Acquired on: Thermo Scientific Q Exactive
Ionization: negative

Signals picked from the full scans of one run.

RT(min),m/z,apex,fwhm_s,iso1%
16.80,630.960,3.3e5,8,-
16.80,283.961,1.9e5,6,-
16.80,660.954,1.8e5,8,-
16.80,525.997,9.4e4,4,-
16.80,647.972,9.2e4,2,-
16.80,558.453,8.6e4,2,-
16.80,138.988,6.8e4,4,-
16.80,736.924,6.5e4,6,-
16.81,696.931,3.6e5,7,-
16.81,113.993,2.2e5,2,-
16.81,232.965,1.5e5,12,-
16.81,662.908,8.8e4,4,-
16.81,648.928,7.8e4,2,-
16.81,97.001,7.5e4,6,-
16.81,227.005,3.8e5,7,-
16.81,346.010,3.1e5,9,-
16.81,635.962,3.0e5,5,-
16.81,599.956,2.2e5,2,-
16.81,471.956,1.9e5,6,-
16.81,603.974,9.1e4,2,-
16.81,838.955,8.5e4,3,-
16.81,565.939,7.5e4,4,-
16.81,720.893,6.8e4,3,-
16.82,328.000,2.9e5,4,-
16.82,606.942,2.9e5,3,-
16.82,622.916,2.8e5,5,-
16.82,756.952,2.6e5,5,-
16.82,181.089,2.1e5,6,-
16.82,496.949,2.0e5,3,-
16.82,424.982,1.9e5,5,-
16.82,530.945,7.3e4,6,-
16.82,674.949,3.4e5,10,-
16.82,85.999,3.1e5,2,-
16.82,470.924,2.0e5,4,-
16.82,140.971,1.6e5,4,-
16.82,128.035,8.9e4,3,-
16.82,566.924,8.4e4,2,-
16.83,180.038,4.2e5,11,-
16.83,512.957,3.1e5,4,-
16.83,263.151,1.9e5,11,-
16.83,141.125,1.9e5,5,-
16.83,71.013,5.8e4,5,-
16.84,322.995,4.9e5,19,-
16.84,183.013,4.9e5,27,-
16.84,137.028,2.1e5,12,-
16.84,131.071,1.6e5,2,-
16.84,487.001,2.8e5,2,-
16.84,755.973,2.5e5,4,-
16.84,599.454,1.8e5,2,-
16.84,472.486,1.7e5,5,56
16.84,682.937,1.7e5,3,-
16.84,115.007,1.6e5,1,-
16.84,492.006,1.6e5,2,-
16.84,654.920,8.3e4,4,-
16.84,423.470,6.5e4,3,-
16.85,483.965,4.6e5,7,-
16.85,422.968,3.3e5,2,-
16.85,442.964,2.8e5,3,-
16.85,265.075,2.8e5,4,-
16.85,97.027,2.1e5,4,-
16.85,198.975,2.1e5,8,-
16.85,628.967,1.8e5,2,-
16.85,444.990,1.8e5,3,-
16.85,422.993,1.7e5,4,-
16.85,636.462,1.8e5,4,-
16.85,710.970,1.1e5,4,-
16.85,551.974,1.0e5,2,-
16.86,120.017,4.2e5,10,-
16.86,248.985,3.6e5,11,-
16.86,201.020,3.4e5,5,-
16.86,171.027,2.2e5,2,-
16.86,606.997,2.1e5,3,-
16.86,141.195,2.1e5,2,-
16.86,577.975,1.8e5,3,-
16.86,573.954,1.8e5,4,-
16.86,739.498,1.0e5,3,-
16.86,345.223,1.0e5,13,-
16.86,141.091,9.3e4,2,-
16.87,677.465,2.1e5,4,-
16.87,565.940,1.9e5,3,-
16.87,615.953,9.1e4,2,-
16.87,233.154,8.8e4,2,-
16.87,264.008,2.9e5,15,-
16.87,520.972,2.3e5,5,-
16.87,156.005,2.0e5,2,-
16.87,612.948,1.8e5,2,-
16.87,267.091,8.6e4,4,-
16.88,486.006,4.3e5,4,-
16.88,475.949,3.2e5,1,-
16.88,464.470,2.4e5,4,-
16.88,599.956,2.6e5,3,-
16.88,677.955,1.0e5,3,-
16.89,541.979,3.2e5,2,-
16.89,524.939,2.3e5,3,-
16.89,742.957,2.2e5,2,-
16.89,128.005,2.2e5,9,-
16.89,172.958,1.2e5,3,-
16.89,344.811,1.0e5,8,-
16.89,711.468,9.9e4,5,-
16.89,97.027,2.8e5,2,-
16.89,91.030,2.5e5,2,-
16.89,156.998,2.4e5,2,-
16.89,804.956,2.1e5,2,-
16.89,645.961,2.1e5,2,-
16.89,595.461,1.9e5,4,-
16.89,82.030,9.2e4,2,-
16.89,76.970,8.4e4,2,-
16.89,484.919,7.0e4,2,-
16.90,307.997,3.8e5,10,-
16.90,569.006,1.6e5,8,-
16.90,505.959,1.4e5,5,-
16.90,83.025,4.7e5,2,-
16.90,142.075,2.9e5,11,-
16.91,118.970,3.8e5,3,-
16.91,704.918,3.1e5,7,-
16.91,587.963,2.9e5,4,-
16.91,786.920,2.3e5,2,-
16.91,860.937,2.2e5,2,-
16.91,566.469,2.0e5,6,-
16.91,563.956,1.6e5,2,-
16.91,141.054,2.8e5,1,-
16.91,770.946,1.2e5,8,-
16.92,717.965,3.4e5,3,26
16.92,141.051,3.3e5,2,-
16.92,602.976,3.1e5,2,-
16.92,535.480,2.2e5,2,-
16.92,599.454,1.3e5,6,-
16.92,396.971,1.1e5,11,-
16.92,115.007,7.3e4,4,-
16.92,594.961,4.3e5,5,-
16.92,255.233,3.4e5,2,-
16.92,475.950,2.8e5,2,-
16.92,261.979,2.6e5,3,-
16.92,616.994,2.4e5,2,-
16.92,583.481,2.3e5,5,-
16.92,852.949,2.3e5,2,-
16.92,607.471,2.3e5,4,-
16.92,141.125,2.1e5,5,-
16.92,242.965,1.2e5,5,-
16.93,623.981,3.9e5,4,-
16.93,751.977,3.8e5,2,-
16.93,546.961,3.3e5,2,-
16.93,551.976,2.9e5,2,-
16.93,688.944,2.6e5,4,-
16.93,647.943,2.4e5,2,-
16.93,823.982,2.2e5,2,-
16.93,674.978,1.9e5,2,-
16.93,799.046,1.1e5,5,-
16.93,478.974,1.1e5,5,-
16.93,833.978,9.1e4,2,-
16.93,694.952,8.4e4,2,-
16.93,141.074,4.1e5,11,-
16.93,635.963,3.8e5,5,-
16.93,344.808,1.7e5,16,-
16.93,103.040,1.1e5,5,-
16.93,732.014,1.0e5,3,-
16.94,369.980,3.1e5,4,-
16.94,553.959,3.0e5,3,-
16.94,447.967,2.2e5,5,-
16.94,655.958,1.3e5,5,-
16.94,591.969,1.1e5,3,-
16.95,561.975,3.5e5,2,-
16.95,138.020,2.4e5,2,-
16.95,665.483,2.4e5,5,-
16.95,430.984,4.4e5,2,-
16.95,623.982,4.3e5,1,-
16.95,505.471,4.1e5,1,-
16.95,568.008,3.3e5,5,-
16.95,712.963,2.9e5,2,-
16.95,824.958,1.2e5,1,-
16.96,520.973,2.4e5,4,-
16.96,203.032,1.6e5,14,-
16.96,512.958,1.4e5,3,-
16.96,815.943,1.3e5,3,-
16.96,83.025,5.0e5,1,-
16.96,109.041,4.6e5,1,-
16.96,545.480,2.5e5,3,-
16.96,563.473,1.1e5,3,-
16.97,121.031,4.7e5,35,-
16.97,111.020,9.1e4,2,-
16.97,156.998,3.0e5,2,-
16.97,962.048,1.4e5,2,-
16.97,424.981,1.3e5,4,-
16.97,741.981,1.2e5,3,-
16.97,522.468,1.0e5,2,-
16.98,554.489,4.7e5,7,-
16.98,636.492,3.6e5,2,-
16.98,886.464,3.1e5,2,-
16.98,629.464,3.0e5,3,-
16.98,466.954,2.8e5,2,-
16.98,500.978,2.7e5,2,-
16.98,938.947,2.7e5,2,-
16.98,706.484,2.7e5,2,-
16.98,504.995,2.2e5,3,-
16.98,587.978,2.0e5,2,-
16.98,488.983,1.0e5,1,-
16.98,614.930,9.0e4,2,-
16.98,681.458,2.8e5,3,-
16.98,722.459,2.7e5,6,-
16.98,735.005,2.3e5,2,-
16.98,475.949,1.4e5,2,-
16.98,646.018,1.1e5,3,-
16.99,464.470,1.3e5,2,-
16.99,396.971,1.0e5,2,-
16.99,404.998,3.5e5,2,-
16.99,483.965,3.1e5,2,-
16.99,794.965,1.1e5,8,-
17.00,650.012,3.1e5,5,-
17.00,103.040,1.2e5,4,-
17.00,838.954,1.0e5,5,-
17.00,645.961,9.3e4,3,-
17.00,632.952,4.3e5,5,-
17.00,557.953,3.9e5,3,-
17.00,694.005,2.2e5,2,-
17.00,298.931,2.2e5,1,-
17.00,852.949,1.4e5,3,-
17.00,828.988,1.3e5,4,-
17.00,535.481,1.1e5,4,-
17.01,804.462,4.7e5,2,-
17.01,472.486,3.0e5,4,-
17.01,886.960,2.7e5,5,-
17.01,262.874,2.4e5,22,-
17.01,674.949,1.4e5,6,-
17.01,730.477,1.2e5,3,-
17.01,492.006,1.2e5,2,-
17.01,125.993,1.1e5,2,-
17.01,635.962,4.5e5,3,-
17.01,633.980,3.3e5,2,-
17.01,480.967,3.2e5,2,-
17.01,513.988,1.4e5,2,-
17.02,550.949,4.9e5,28,-
17.02,967.968,4.8e5,3,-
17.02,676.964,4.2e5,5,-
17.02,918.978,3.8e5,6,-
17.02,248.996,3.1e5,4,-
17.02,624.482,3.0e5,3,-
17.02,263.151,1.5e5,10,-
17.02,345.224,1.3e5,5,-
17.02,636.043,1.2e5,2,-
17.02,100.004,1.1e5,5,-
17.02,751.977,4.4e5,2,-
17.02,486.006,4.3e5,9,-
17.02,717.965,3.9e5,2,65
17.02,307.003,3.6e5,12,-
17.02,602.976,3.6e5,2,-
17.02,669.969,3.2e5,4,81
17.02,340.989,3.1e5,4,-
17.02,410.003,2.9e5,5,-
17.02,797.541,2.7e5,2,-
17.02,774.973,1.5e5,2,-
17.03,607.471,3.2e5,4,-
17.03,583.971,1.5e5,2,-
17.03,328.000,1.4e5,4,-
17.03,823.982,1.4e5,6,-
17.03,209.999,4.1e5,4,-
17.03,927.467,3.3e5,4,-
17.03,677.465,3.2e5,4,-
17.03,722.953,2.7e5,4,-
17.03,815.941,2.7e5,3,-
17.03,280.978,1.8e5,7,-
17.03,682.937,1.5e5,2,-
17.03,732.015,1.3e5,2,-
17.03,261.978,1.2e5,3,-
17.03,593.476,9.7e4,3,-
17.04,128.005,3.2e5,2,-
17.04,895.018,2.8e5,4,-
17.04,776.008,2.6e5,7,-
17.04,605.016,2.6e5,5,-
17.04,696.959,1.5e5,3,-
17.04,621.997,1.4e5,3,-
17.04,715.984,1.4e5,2,-
17.04,884.955,3.7e5,3,-
17.04,845.463,3.4e5,1,-
17.04,674.978,2.8e5,3,-
17.04,522.011,2.8e5,2,-
17.04,879.543,2.4e5,2,-
17.05,594.962,4.3e5,6,-
17.05,140.967,4.3e5,2,-
17.05,97.027,2.9e5,3,-
17.05,604.474,2.6e5,2,-
17.05,770.977,1.3e5,2,-
17.05,774.940,1.2e5,9,-
17.05,691.187,1.2e5,8,-
17.05,488.983,3.1e5,4,-
17.05,633.979,2.8e5,3,-
17.05,120.020,2.6e5,3,-
17.05,747.487,2.6e5,4,-
17.05,726.979,2.3e5,3,-
17.06,537.016,4.0e5,5,-
17.06,659.977,3.4e5,2,-
17.06,374.005,2.8e5,3,-
17.06,520.973,1.2e5,2,-
17.06,322.995,4.3e5,4,-
17.06,636.993,4.0e5,3,-
17.06,715.539,3.9e5,2,-
17.06,468.700,3.3e5,7,-
17.06,897.944,2.8e5,4,-
17.06,741.979,2.7e5,2,-
17.06,447.967,2.6e5,5,-
17.06,101.011,1.5e5,12,-
17.07,592.976,3.6e5,5,-
17.07,566.469,2.5e5,3,-
17.07,681.959,3.5e5,2,-
17.07,640.457,3.0e5,1,-
17.07,583.481,2.9e5,2,-
17.07,619.020,2.8e5,3,-
17.07,945.007,2.7e5,4,-
17.07,665.982,1.2e5,5,-
17.08,710.972,3.6e5,2,-
17.08,116.929,1.2e5,3,-
17.08,472.012,1.2e5,3,-
17.08,198.975,9.9e4,3,-
17.08,521.968,4.1e5,6,-
17.08,87.045,4.0e5,2,-
17.08,669.969,3.9e5,2,-
17.08,886.464,3.9e5,2,-
17.08,557.953,3.1e5,2,-
17.08,942.998,2.5e5,4,-
17.08,856.943,2.5e5,3,-
17.08,576.483,1.3e5,5,-
17.08,535.482,1.3e5,4,-
17.09,860.936,1.6e5,2,-
17.09,852.949,1.6e5,3,-
17.09,464.470,1.3e5,3,-
17.09,632.952,4.6e5,9,-
17.09,697.962,1.2e5,3,-
17.09,732.014,1.2e5,3,-
17.10,534.981,4.3e5,3,-
17.10,845.463,3.9e5,3,-
17.10,330.989,3.3e5,2,-
17.10,166.993,2.0e5,4,-
17.10,555.015,1.6e5,11,-
17.10,612.001,1.1e5,4,-
17.10,121.014,1.0e5,8,-
17.10,927.966,5.0e5,2,-
17.10,758.966,3.6e5,3,-
17.10,881.972,2.9e5,2,-
17.10,681.458,1.7e5,6,-
17.10,267.091,1.1e5,6,-
17.11,664.984,5.0e5,2,-
17.11,787.986,3.4e5,4,-
17.11,551.976,2.5e5,2,-
17.11,897.942,2.4e5,3,-
17.11,98.025,2.2e5,2,-
17.11,910.991,1.6e5,2,-
17.11,767.982,1.4e5,3,-
17.11,662.010,1.3e5,2,-
17.11,892.024,1.0e5,2,-
17.11,714.954,4.6e5,14,-
17.11,595.491,4.6e5,5,49
17.11,828.988,4.4e5,3,-
17.11,646.018,3.7e5,2,-
17.11,140.009,2.7e5,4,-
17.12,144.024,4.9e5,30,-
17.12,603.972,4.7e5,8,-
17.12,676.993,4.2e5,2,-
17.12,942.997,3.1e5,3,-
17.12,180.932,2.8e5,2,-
17.12,878.959,1.7e5,7,-
17.12,546.975,1.6e5,5,-
17.12,621.998,1.5e5,3,-
17.12,116.929,1.5e5,2,-
17.12,524.967,3.9e5,4,-
17.12,769.021,3.3e5,2,-
17.12,369.980,2.9e5,3,-
17.12,181.087,2.7e5,10,-
17.13,763.461,3.7e5,2,-
17.13,344.958,3.1e5,2,-
17.13,570.986,2.7e5,5,-
17.13,327.999,2.7e5,2,-
17.13,881.048,2.6e5,7,-
17.13,576.483,1.3e5,2,-
17.13,551.443,1.1e5,5,-
17.13,728.021,4.7e5,3,-
17.13,472.037,4.3e5,1,-
17.13,945.007,3.3e5,2,-
17.13,283.961,3.1e5,2,-
17.13,422.968,2.8e5,4,-
17.13,956.987,1.3e5,4,-
17.14,628.965,4.0e5,2,-
17.14,509.986,3.1e5,4,-
17.14,111.020,9.0e4,3,-
17.14,345.220,2.5e5,17,-
17.14,156.002,1.3e5,2,-
17.15,469.353,3.5e5,13,-
17.15,226.027,3.3e5,3,-
17.15,424.982,2.8e5,6,-
17.15,703.010,2.8e5,2,-
17.15,979.945,1.1e5,2,-
17.16,792.979,4.7e5,5,-
17.16,129.092,3.2e5,7,-
17.16,504.995,2.7e5,2,-
17.16,95.025,2.7e5,3,-
17.16,715.982,2.5e5,4,-
17.16,742.957,1.3e5,2,-
17.16,689.476,1.2e5,3,-
17.16,838.543,3.6e5,4,-
17.16,430.983,2.8e5,3,-
17.16,691.187,1.2e5,6,-
17.17,595.491,4.8e5,5,-
